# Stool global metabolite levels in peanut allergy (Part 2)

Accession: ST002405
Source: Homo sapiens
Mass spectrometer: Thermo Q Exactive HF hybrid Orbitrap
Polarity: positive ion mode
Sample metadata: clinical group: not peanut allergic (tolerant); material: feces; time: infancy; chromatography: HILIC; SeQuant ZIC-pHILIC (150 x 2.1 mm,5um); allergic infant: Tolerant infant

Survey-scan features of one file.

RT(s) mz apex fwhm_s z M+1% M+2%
458 168.0661 1.4e5 13 - - -
458 418.1626 1.1e5 8 - - -
458 192.1350 1.1e5 6 - - -
458 306.1382 1.1e5 13 - - -
458 312.1101 1.0e5 18 - - -
458 309.0287 9.9e4 13 - - -
458 217.0968 9.7e4 8 - - -
460 221.1769 3.3e5 18 - - -
460 376.2310 1.7e5 13 1 16 -
460 271.1548 1.6e5 15 - - -
460 358.1993 1.5e5 7 - - -
460 163.1333 1.4e5 20 - - -
460 376.2348 1.4e5 10 1 19 -
460 200.1037 1.4e5 14 - - -
460 267.1327 1.2e5 12 - - -
460 232.1302 1.1e5 13 - - -
460 147.0880 9.4e4 12 - - -
460 186.0875 8.7e4 7 - - -
461 133.0995 5.9e5 18 - - -
461 266.1045 2.6e5 13 - - -
461 281.1004 2.5e5 16 - - -
461 281.0980 2.1e5 14 - - -
461 541.1459 2.0e5 7 1 36 -
461 370.2090 1.9e5 24 - - -
461 563.1230 1.8e5 12 1 23 -
461 270.9930 1.6e5 10 - - -
461 86.0825 1.3e5 18 - - -
461 354.2869 1.1e5 12 - - -
461 402.1673 1.1e5 10 - - -
461 182.0272 1.1e5 6 - - -
463 140.0167 6.9e5 12 - - -
463 173.1290 3.7e5 13 - - -
463 171.1132 3.7e5 14 - - -
463 294.0583 3.6e5 16 1 9 -
463 138.1160 2.9e5 20 - - -
463 221.1750 2.3e5 29 - - -
463 541.1395 1.9e5 10 - - -
463 413.1400 1.9e5 11 - - -
463 230.1147 1.8e5 15 - - -
463 227.1036 1.7e5 11 - - -
463 293.1689 1.6e5 11 - - -
463 179.0824 1.5e5 13 - - -
463 293.1719 1.5e5 8 - - -
463 186.0765 1.4e5 16 - - -
463 267.1350 1.4e5 4 - - -
463 330.1900 1.2e5 13 - - -
463 208.0434 1.2e5 7 - - -
463 289.1202 1.2e5 13 - - -
463 315.0369 1.2e5 12 - - -
463 309.0320 1.0e5 10 - - -
463 254.1140 1.0e5 7 - - -
463 402.1710 1.0e5 7 - - -
463 184.0584 9.1e4 9 - - -
464 95.0609 3.0e5 6 - - -
464 266.1069 2.3e5 13 - - -
464 122.0705 2.2e5 6 - - -
464 171.0767 2.1e5 6 - - -
464 358.1946 2.0e5 9 - - -
464 132.4639 2.0e5 27 - - -
464 227.1016 1.5e5 16 - - -
464 100.0764 1.3e5 19 - - -
464 151.0746 1.2e5 6 - - -
464 240.2063 1.0e5 40 - - -
464 215.1037 9.9e4 7 - - -
465 169.0975 6.9e5 21 - - -
465 132.0736 5.1e5 7 - - -
465 153.0220 5.1e5 13 - - -
465 328.1617 3.4e5 20 - - -
465 81.0453 2.4e5 7 - - -
465 370.2053 2.3e5 28 - - -
465 132.0865 2.0e5 32 - - -
465 295.0510 1.6e5 17 - - -
465 261.1460 1.5e5 13 - - -
465 162.1128 1.5e5 14 - - -
465 171.1498 1.2e5 11 - - -
465 245.1507 9.7e4 17 - - -
465 222.0963 9.5e4 11 - - -
465 128.0712 9.3e4 7 - - -
467 181.0530 6.6e5 13 - - -
467 144.0660 4.5e5 19 - - -
467 142.0863 2.8e5 22 - - -
467 152.0708 1.9e5 19 - - -
467 218.1010 1.6e5 15 - - -
467 247.1104 1.4e5 16 - - -
467 232.1279 1.2e5 26 - - -
467 141.4646 1.1e5 11 - - -
468 181.0537 5.4e5 9 - - -
468 84.0450 2.4e5 13 - - -
468 146.0813 2.0e5 10 - - -
468 267.1104 1.6e5 12 - - -
468 151.0749 1.6e5 6 - - -
468 230.0414 1.4e5 13 - - -
468 230.1124 1.3e5 15 - - -
468 140.6684 1.3e5 12 - - -
468 100.1127 1.0e5 9 - - -
470 95.0610 6.9e5 7 - - -
470 269.0866 6.6e5 18 1 7 -
470 141.0352 6.0e5 16 - - -
470 144.9823 4.7e5 12 - - -
470 328.1584 4.2e5 18 - - -
